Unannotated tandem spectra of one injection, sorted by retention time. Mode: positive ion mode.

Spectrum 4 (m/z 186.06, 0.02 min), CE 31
-----
170.03[100.0%]
169.05[82.9%]
168.27[33.4%]
167.08[57.8%]
157.12[15.7%]
151.23[12.0%]
143.10[14.7%]
139.15[10.9%]
123.15[18.9%]
120.10[9.6%]
110.17[29.5%]
104.08[7.8%]
95.13[10.0%]
77.21[6.7%]
-----

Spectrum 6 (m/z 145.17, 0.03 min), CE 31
-----
127.02[100.0%]
103.20[4.0%]
102.09[4.1%]
99.10[20.6%]
86.13[4.3%]
85.12[65.5%]
-----

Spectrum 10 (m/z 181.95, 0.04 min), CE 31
-----
164.00[24.5%]
163.09[12.7%]
154.17[6.5%]
136.14[6.3%]
135.13[40.8%]
134.18[100.0%]
133.16[50.1%]
-----

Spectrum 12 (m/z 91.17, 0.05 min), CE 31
-----
73.13[100.0%]
72.27[6.6%]
-----

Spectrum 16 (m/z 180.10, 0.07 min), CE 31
-----
163.05[100.0%]
162.01[39.7%]
161.18[18.8%]
152.14[22.8%]
151.02[13.9%]
145.07[4.0%]
138.23[4.4%]
135.20[20.1%]
134.12[79.1%]
133.11[58.9%]
132.20[7.5%]
-----

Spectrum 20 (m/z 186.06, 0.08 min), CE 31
-----
170.11[100.0%]
169.04[79.2%]
168.28[30.8%]
167.12[60.6%]
157.12[10.5%]
151.19[10.8%]
142.97[17.2%]
139.13[11.1%]
123.11[18.5%]
120.04[12.1%]
110.12[30.4%]
104.15[10.4%]
95.05[9.8%]
77.15[6.3%]
-----

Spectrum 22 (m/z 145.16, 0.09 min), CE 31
-----
127.03[100.0%]
103.19[4.8%]
99.10[21.0%]
98.26[4.0%]
86.19[4.4%]
85.13[71.6%]
-----

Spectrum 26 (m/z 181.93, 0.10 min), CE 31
-----
164.04[20.9%]
163.25[16.4%]
154.19[9.3%]
136.16[7.3%]
135.15[41.5%]
134.14[100.0%]
133.16[49.4%]
-----

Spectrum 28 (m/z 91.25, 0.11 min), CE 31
-----
73.18[100.0%]
-----

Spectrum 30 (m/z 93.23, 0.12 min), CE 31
-----
75.15[100.0%]
57.15[10.5%]
-----

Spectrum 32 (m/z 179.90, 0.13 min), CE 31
-----
163.12[100.0%]
162.07[65.0%]
161.02[29.4%]
152.14[46.6%]
151.06[28.0%]
147.06[13.4%]
137.17[7.7%]
135.14[8.6%]
134.12[28.7%]
133.09[66.9%]
132.19[10.3%]
123.07[6.0%]
119.24[5.8%]
105.15[7.4%]
-----

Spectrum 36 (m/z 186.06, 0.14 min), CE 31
-----
170.02[100.0%]
169.05[79.7%]
168.27[29.7%]
167.10[59.1%]
157.12[13.3%]
151.17[10.3%]
143.02[15.6%]
140.16[5.6%]
139.20[11.2%]
123.16[22.6%]
120.12[11.2%]
110.09[30.6%]
104.18[10.5%]
95.14[8.2%]
-----

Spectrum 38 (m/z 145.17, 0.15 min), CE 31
-----
127.05[100.0%]
103.21[4.4%]
99.11[19.3%]
86.12[5.0%]
85.15[73.0%]
-----

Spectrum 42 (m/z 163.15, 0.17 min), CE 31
-----
145.96[27.3%]
145.09[22.0%]
144.18[5.8%]
136.01[5.2%]
135.07[4.9%]
134.01[14.2%]
132.04[19.7%]
119.07[5.9%]
118.05[5.2%]
117.13[15.9%]
107.06[100.0%]
105.09[4.3%]
101.24[5.1%]
89.18[29.0%]
-----

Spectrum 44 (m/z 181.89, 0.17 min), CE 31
-----
164.03[19.4%]
163.24[13.0%]
154.09[6.8%]
136.11[6.2%]
135.11[44.2%]
134.14[100.0%]
133.17[48.0%]
-----

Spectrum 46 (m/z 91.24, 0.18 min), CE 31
-----
73.11[100.0%]
-----

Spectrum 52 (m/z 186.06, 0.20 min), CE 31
-----
170.03[100.0%]
169.10[86.6%]
168.31[43.2%]
167.07[65.1%]
158.17[6.1%]
157.07[16.0%]
151.16[13.2%]
142.93[20.8%]
139.13[13.7%]
123.17[20.1%]
120.09[12.9%]
110.12[33.1%]
104.16[10.0%]
95.10[8.3%]
-----

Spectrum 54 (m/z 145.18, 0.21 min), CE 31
-----
127.09[100.0%]
103.19[4.2%]
101.99[4.4%]
99.11[20.9%]
98.28[4.1%]
86.13[4.1%]
85.14[72.5%]
-----

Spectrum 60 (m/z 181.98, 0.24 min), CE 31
-----
165.10[4.0%]
164.03[23.6%]
163.29[17.2%]
161.98[4.0%]
154.07[8.1%]
136.13[6.8%]
135.12[40.7%]
134.14[100.0%]
133.19[52.2%]
-----

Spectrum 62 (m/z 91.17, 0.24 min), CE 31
-----
73.11[100.0%]
-----

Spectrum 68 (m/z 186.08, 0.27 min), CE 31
-----
170.01[92.7%]
169.05[100.0%]
168.25[35.5%]
167.09[58.4%]
157.06[12.5%]
151.10[12.3%]
149.12[6.5%]
142.89[20.2%]
139.14[13.3%]
123.26[18.4%]
120.09[11.9%]
110.06[31.4%]
104.14[10.4%]
95.09[8.2%]
-----

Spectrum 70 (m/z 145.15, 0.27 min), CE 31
-----
127.02[100.0%]
103.12[5.2%]
101.92[5.1%]
99.17[21.2%]
98.23[4.4%]
86.20[4.4%]
85.11[72.3%]
-----

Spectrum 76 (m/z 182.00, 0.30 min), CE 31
-----
165.03[4.8%]
163.97[28.8%]
163.07[9.9%]
154.05[8.7%]
136.12[7.9%]
135.13[42.3%]
134.14[100.0%]
133.15[48.3%]
-----

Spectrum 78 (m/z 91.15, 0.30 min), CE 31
-----
73.09[100.0%]
-----

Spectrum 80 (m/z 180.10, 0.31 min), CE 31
-----
163.07[100.0%]
162.04[48.2%]
161.07[14.4%]
152.07[24.6%]
151.00[16.6%]
135.17[21.6%]
134.16[95.1%]
133.11[70.8%]
132.25[9.1%]
105.10[4.7%]
-----

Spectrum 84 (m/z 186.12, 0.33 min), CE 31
-----
170.08[100.0%]
169.02[85.3%]
168.25[35.5%]
167.08[55.5%]
157.13[11.1%]
151.17[11.5%]
142.97[19.0%]
139.15[10.5%]
123.11[21.7%]
120.08[10.1%]
110.14[30.0%]
104.08[7.7%]
95.15[7.4%]
77.15[5.9%]
-----

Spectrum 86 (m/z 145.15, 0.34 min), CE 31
-----
127.06[100.0%]
126.15[4.9%]
103.16[5.5%]
101.99[4.4%]
99.09[22.4%]
98.25[4.3%]
86.17[4.8%]
85.08[77.0%]
-----

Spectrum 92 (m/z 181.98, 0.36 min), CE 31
-----
165.04[5.8%]
164.00[34.0%]
163.20[14.5%]
154.18[9.3%]
136.15[6.9%]
135.14[41.9%]
134.15[100.0%]
133.15[47.2%]
105.15[4.2%]
-----

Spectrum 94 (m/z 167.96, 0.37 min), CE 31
-----
151.09[40.4%]
150.07[100.0%]
149.08[72.5%]
140.15[30.5%]
139.07[41.3%]
135.07[7.0%]
125.11[14.9%]
124.13[5.9%]
123.10[19.5%]
122.13[15.0%]
121.11[46.6%]
109.21[7.8%]
107.17[16.6%]
105.13[10.2%]
-----

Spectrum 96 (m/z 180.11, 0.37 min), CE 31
-----
163.07[100.0%]
162.05[36.4%]
161.17[13.1%]
152.06[21.9%]
151.02[12.3%]
138.24[4.2%]
135.10[18.1%]
134.15[67.0%]
133.12[48.8%]
-----

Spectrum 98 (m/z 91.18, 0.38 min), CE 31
-----
73.15[100.0%]
-----

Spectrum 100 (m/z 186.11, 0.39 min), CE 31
-----
170.01[100.0%]
169.07[87.2%]
168.38[45.5%]
167.12[60.4%]
157.11[16.4%]
151.18[14.1%]
149.11[5.7%]
142.92[18.9%]
139.23[13.0%]
123.12[21.6%]
120.04[11.4%]
110.10[29.1%]
104.15[9.6%]
95.08[9.3%]
-----

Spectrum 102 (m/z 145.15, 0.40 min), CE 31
-----
127.05[100.0%]
126.26[6.9%]
103.19[4.4%]
102.07[5.5%]
99.09[20.7%]
86.12[5.2%]
85.14[80.6%]
-----

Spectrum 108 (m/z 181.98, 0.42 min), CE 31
-----
164.00[28.8%]
163.23[13.2%]
154.05[8.3%]
153.05[4.0%]
136.09[8.0%]
135.13[43.3%]
134.14[100.0%]
133.15[50.4%]
105.14[4.6%]
-----

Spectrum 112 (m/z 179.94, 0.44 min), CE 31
-----
163.12[100.0%]
162.01[64.4%]
161.04[26.7%]
152.07[30.4%]
151.05[26.9%]
150.10[5.6%]
146.94[8.6%]
145.05[4.3%]
135.19[8.3%]
134.15[27.1%]
133.17[47.3%]
132.26[11.1%]
123.17[6.5%]
105.05[8.8%]
-----

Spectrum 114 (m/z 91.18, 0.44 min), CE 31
-----
73.15[100.0%]
-----

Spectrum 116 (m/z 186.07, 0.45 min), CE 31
-----
170.01[100.0%]
169.05[73.6%]
168.27[28.1%]
167.13[57.0%]
157.12[10.6%]
151.03[13.8%]
142.93[17.7%]
140.14[5.0%]
139.13[9.6%]
123.16[17.6%]
120.12[11.2%]
110.22[25.0%]
104.15[8.9%]
95.10[7.4%]
-----

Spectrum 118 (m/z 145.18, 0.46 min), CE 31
-----
127.03[100.0%]
103.13[5.2%]
102.03[5.5%]
99.09[21.2%]
86.20[5.0%]
85.12[74.4%]
-----

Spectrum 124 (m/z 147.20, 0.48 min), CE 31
-----
130.15[9.4%]
129.14[100.0%]
112.13[12.4%]
75.15[24.6%]
72.14[48.1%]
-----

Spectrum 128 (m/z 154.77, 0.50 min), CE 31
-----
145.76[5.5%]
137.06[100.0%]
135.98[98.8%]
127.13[10.6%]
126.10[14.1%]
122.06[26.9%]
121.22[6.6%]
113.14[6.9%]
110.15[14.8%]
109.13[35.1%]
108.27[10.1%]
97.15[6.1%]
95.13[13.6%]
93.17[27.2%]
-----

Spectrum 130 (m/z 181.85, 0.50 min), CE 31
-----
164.02[26.1%]
163.26[18.6%]
154.16[9.2%]
153.06[4.1%]
136.10[5.9%]
135.12[39.6%]
134.15[100.0%]
133.11[46.9%]
-----

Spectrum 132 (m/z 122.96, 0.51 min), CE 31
-----
123.25[5.7%]
114.75[6.4%]
113.48[4.5%]
104.99[5.5%]
104.04[6.1%]
95.23[37.7%]
94.52[9.3%]
81.14[100.0%]
79.01[37.7%]
67.09[12.7%]
57.22[18.1%]
-----

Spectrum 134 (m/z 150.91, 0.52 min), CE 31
-----
132.98[100.0%]
132.06[10.0%]
123.23[8.2%]
109.21[7.6%]
107.19[25.6%]
-----

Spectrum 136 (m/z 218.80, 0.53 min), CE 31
-----
218.77[5.1%]
200.90[100.0%]
-----

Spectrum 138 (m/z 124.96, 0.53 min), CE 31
-----
115.12[100.0%]
108.20[11.3%]
107.13[14.5%]
101.53[13.0%]
98.39[5.5%]
97.10[52.8%]
95.03[9.2%]
85.04[26.6%]
83.29[13.0%]
82.19[36.8%]
81.13[45.9%]
80.08[13.9%]
69.28[7.3%]
57.34[11.5%]
-----

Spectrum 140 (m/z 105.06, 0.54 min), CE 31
-----
87.12[100.0%]
-----

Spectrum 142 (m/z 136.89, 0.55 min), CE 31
-----
128.26[5.3%]
119.03[37.0%]
118.00[100.0%]
117.31[10.0%]
109.10[12.0%]
108.10[16.0%]
95.13[11.2%]
93.15[8.0%]
81.14[5.7%]
-----

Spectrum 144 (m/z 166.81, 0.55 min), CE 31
-----
158.20[9.8%]
157.55[19.0%]
149.00[100.0%]
148.06[35.8%]
139.07[29.2%]
138.10[18.2%]
136.67[36.9%]
135.04[7.3%]
125.18[11.3%]
124.13[8.1%]
123.17[30.1%]
121.21[34.5%]
120.10[43.3%]
107.08[12.4%]
-----

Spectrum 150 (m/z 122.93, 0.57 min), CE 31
-----
123.14[8.5%]
105.07[5.3%]
104.11[10.7%]
103.20[4.9%]
102.42[4.4%]
99.77[5.2%]
95.09[51.4%]
93.18[5.3%]
81.18[100.0%]
79.11[15.1%]
67.26[16.0%]
57.27[21.8%]
-----

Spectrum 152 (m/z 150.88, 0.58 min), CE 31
-----
133.00[100.0%]
132.15[14.1%]
126.84[20.8%]
123.18[9.9%]
109.19[8.6%]
107.11[33.5%]
-----

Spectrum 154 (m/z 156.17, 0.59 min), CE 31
-----
110.09[100.0%]
-----

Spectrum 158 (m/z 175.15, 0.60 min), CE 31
-----
158.11[100.0%]
157.11[69.9%]
130.19[39.5%]
116.05[50.8%]
112.07[4.4%]
70.16[6.9%]
60.11[46.6%]
-----

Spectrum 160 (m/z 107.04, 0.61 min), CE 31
-----
106.99[100.0%]
98.64[7.3%]
91.42[18.9%]
90.16[3.4%]
89.10[79.6%]
87.23[3.6%]
79.19[49.0%]
60.13[20.0%]
-----

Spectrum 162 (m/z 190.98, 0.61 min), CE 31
-----
123.06[100.0%]
-----

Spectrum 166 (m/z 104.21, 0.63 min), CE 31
-----
104.20[33.3%]
60.19[100.0%]
58.11[4.0%]
-----

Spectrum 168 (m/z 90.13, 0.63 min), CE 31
-----
72.10[100.0%]
-----

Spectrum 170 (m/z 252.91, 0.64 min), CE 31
-----
235.13[16.7%]
234.13[100.0%]
130.08[4.0%]
128.03[4.6%]
127.07[4.1%]
126.02[9.6%]
90.16[10.8%]
-----

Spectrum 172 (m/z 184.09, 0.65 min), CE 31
-----
124.97[26.9%]
86.13[100.0%]
60.13[13.1%]
-----

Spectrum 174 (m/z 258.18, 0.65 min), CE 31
-----
104.13[100.0%]
-----

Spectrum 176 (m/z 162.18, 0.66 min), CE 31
-----
103.05[97.9%]
102.10[28.2%]
85.11[6.4%]
60.11[100.0%]
-----

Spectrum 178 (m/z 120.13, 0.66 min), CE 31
-----
102.10[100.0%]
74.13[95.9%]
-----

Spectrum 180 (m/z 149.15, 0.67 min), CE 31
-----
131.07[12.6%]
130.05[100.0%]
102.07[20.2%]
-----

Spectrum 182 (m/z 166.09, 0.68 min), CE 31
-----
149.02[79.4%]
147.92[7.6%]
131.11[6.6%]
102.13[4.6%]
75.07[100.0%]
74.11[38.7%]
56.12[7.4%]
-----

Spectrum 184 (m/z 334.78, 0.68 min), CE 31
-----
261.11[100.0%]
243.04[5.7%]
172.99[18.1%]
163.10[5.2%]
99.05[6.1%]
-----

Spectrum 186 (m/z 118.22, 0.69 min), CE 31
-----
118.14[21.4%]
100.11[5.2%]
72.06[11.9%]
60.14[100.0%]
59.11[42.2%]
-----

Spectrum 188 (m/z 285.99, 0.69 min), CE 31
-----
268.01[100.0%]
-----

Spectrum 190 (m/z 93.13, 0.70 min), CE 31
-----
75.23[100.0%]
57.14[7.6%]
-----

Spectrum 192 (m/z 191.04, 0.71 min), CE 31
-----
99.02[7.2%]
93.10[100.0%]
75.07[4.8%]
-----

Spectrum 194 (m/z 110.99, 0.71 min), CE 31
-----
111.17[28.6%]
103.10[13.0%]
95.29[11.7%]
93.11[92.8%]
84.09[23.7%]
83.23[100.0%]
82.33[58.7%]
81.00[28.5%]
69.08[72.3%]
68.03[7.6%]
67.21[10.8%]
66.04[6.6%]
57.07[6.5%]
55.18[13.4%]
-----

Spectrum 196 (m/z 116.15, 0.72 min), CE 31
-----
70.10[100.0%]
-----

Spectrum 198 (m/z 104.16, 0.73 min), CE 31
-----
86.05[100.0%]
58.22[16.0%]
-----

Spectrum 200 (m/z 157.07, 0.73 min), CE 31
-----
111.09[100.0%]
-----

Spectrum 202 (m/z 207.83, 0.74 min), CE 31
-----
190.15[44.9%]
189.17[26.6%]
188.51[5.9%]
180.26[5.6%]
179.13[10.0%]
164.13[28.5%]
162.06[14.0%]
134.22[6.9%]
133.18[7.4%]
109.15[27.2%]
103.07[6.7%]
88.16[100.0%]
-----

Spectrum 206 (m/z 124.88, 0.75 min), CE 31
-----
125.18[10.6%]
109.12[12.5%]
108.38[14.0%]
107.15[100.0%]
106.24[53.6%]
97.22[87.2%]
96.17[27.2%]
95.39[12.0%]
83.03[16.2%]
82.16[35.4%]
81.17[34.7%]
78.96[11.6%]
69.12[19.4%]
68.11[18.2%]
-----

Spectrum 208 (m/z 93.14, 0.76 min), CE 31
-----
75.05[100.0%]
57.12[11.4%]
-----

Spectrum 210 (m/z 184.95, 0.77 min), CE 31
-----
167.07[19.8%]
157.10[4.8%]
142.18[5.3%]
139.10[7.0%]
110.10[10.6%]
93.09[100.0%]
86.13[4.3%]
75.14[5.3%]
-----

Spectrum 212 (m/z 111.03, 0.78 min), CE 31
-----
111.29[4.3%]
101.58[8.0%]
93.03[91.9%]
83.07[100.0%]
82.12[17.0%]
81.25[7.5%]
69.21[44.2%]
68.32[14.9%]
67.33[22.7%]
54.99[10.0%]
-----

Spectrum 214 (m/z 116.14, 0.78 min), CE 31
-----
70.08[100.0%]
-----

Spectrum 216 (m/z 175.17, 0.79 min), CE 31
-----
157.10[26.8%]
129.03[80.2%]
112.09[100.0%]
-----

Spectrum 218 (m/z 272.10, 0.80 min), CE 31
-----
254.87[100.0%]
93.08[6.0%]
-----

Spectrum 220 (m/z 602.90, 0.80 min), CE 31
-----
584.88[26.7%]
505.17[5.8%]
504.39[38.6%]
486.59[100.0%]
485.64[5.1%]
440.88[7.8%]
422.78[12.5%]
342.83[16.5%]
342.04[4.7%]
325.02[53.2%]
324.42[11.5%]
-----

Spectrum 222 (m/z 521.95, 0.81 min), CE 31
-----
504.66[15.5%]
486.68[100.0%]
485.86[17.9%]
342.81[10.9%]
324.87[69.6%]
-----

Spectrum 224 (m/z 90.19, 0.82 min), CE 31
-----
72.10[100.0%]
62.21[14.6%]
61.58[20.9%]
60.42[5.3%]
-----

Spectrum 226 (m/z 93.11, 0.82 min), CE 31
-----
75.07[100.0%]
57.13[9.7%]
-----

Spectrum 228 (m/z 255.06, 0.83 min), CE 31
-----
123.11[100.0%]
-----

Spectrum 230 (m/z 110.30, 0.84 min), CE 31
-----
93.17[100.0%]
83.15[8.1%]
82.14[4.9%]
81.22[4.6%]
-----

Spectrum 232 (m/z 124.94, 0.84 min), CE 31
-----
125.11[9.0%]
108.17[7.1%]
107.13[100.0%]
106.10[19.5%]
97.11[44.9%]
96.15[13.7%]
83.12[5.7%]
82.20[18.7%]
81.14[22.3%]
79.13[6.9%]
69.13[19.4%]
68.18[4.9%]
-----

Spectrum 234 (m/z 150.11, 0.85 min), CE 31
-----
150.16[95.9%]
133.14[47.9%]
132.07[100.0%]
131.08[61.7%]
130.24[8.9%]
123.12[31.5%]
122.18[19.6%]
121.13[23.0%]
107.14[22.2%]
104.15[17.7%]
103.22[30.9%]
94.32[8.6%]
90.14[18.3%]
85.88[5.8%]
-----

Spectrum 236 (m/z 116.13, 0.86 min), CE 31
-----
70.10[100.0%]
-----

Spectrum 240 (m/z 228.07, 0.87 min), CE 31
-----
210.06[85.3%]
182.09[91.3%]
156.10[100.0%]
110.17[11.2%]
-----

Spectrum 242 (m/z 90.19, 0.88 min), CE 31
-----
72.06[100.0%]
62.12[25.5%]
61.38[22.7%]
-----

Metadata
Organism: Rattus norvegicus
Instrument: Thermo Q Exactive Orbitrap
Method: positive mode, reversed phase C18-PFP
Material: brain tissue
Run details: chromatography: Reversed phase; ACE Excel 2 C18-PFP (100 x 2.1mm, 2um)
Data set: Cocaine administration and withdrawal
